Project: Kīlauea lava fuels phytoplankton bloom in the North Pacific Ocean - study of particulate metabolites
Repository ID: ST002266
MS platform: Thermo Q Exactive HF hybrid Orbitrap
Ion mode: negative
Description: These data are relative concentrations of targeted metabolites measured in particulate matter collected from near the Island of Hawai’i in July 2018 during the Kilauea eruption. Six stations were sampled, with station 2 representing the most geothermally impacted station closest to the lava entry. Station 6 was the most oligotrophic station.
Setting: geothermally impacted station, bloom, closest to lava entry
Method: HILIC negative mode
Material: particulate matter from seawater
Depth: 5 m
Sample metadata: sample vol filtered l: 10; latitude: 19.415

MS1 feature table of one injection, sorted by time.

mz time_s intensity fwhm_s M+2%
108.936 1050 6.1e4 10 -
318.887 1051 6.4e4 7 -
61.998 1052 1.4e5 10 -
61.036 1052 1.6e5 18 -
103.039 1052 7.1e4 10 -
129.055 1052 6.3e4 16 -
207.953 1053 1.2e5 66 -
213.074 1054 2.3e5 9 -
161.979 1055 8.2e4 9 -
205.160 1056 3.3e5 271 -
91.029 1057 1.9e5 5 -
98.024 1057 8.1e4 15 -
88.003 1058 1.0e5 26 -
228.927 1058 8.8e4 8 -
184.937 1059 1.0e5 38 -
326.876 1059 8.2e4 7 -
87.008 1060 7.4e4 16 -
60.967 1061 2.0e5 25 -
152.035 1061 8.0e4 34 -
270.066 1062 8.4e4 12 -
61.027 1063 2.1e5 39 -
283.630 1063 7.8e4 15 -
60.870 1064 3.1e5 4 -
61.009 1064 1.3e5 35 -
60.974 1064 1.0e5 18 -
60.978 1064 8.6e4 8 -
61.002 1064 3.5e5 5 -
227.733 1064 1.3e5 36 -
120.056 1064 1.2e5 9 -
135.982 1064 5.9e4 10 -
117.018 1065 6.9e4 6 -
234.947 1065 6.7e4 8 -
158.008 1066 2.5e5 120 -
132.056 1066 2.1e5 12 -
107.933 1066 9.9e4 20 -
131.035 1066 7.5e4 5 -
228.070 1067 1.0e5 10 -
60.947 1068 1.9e5 12 -
249.971 1068 1.2e5 81 -
234.872 1068 9.8e4 12 -
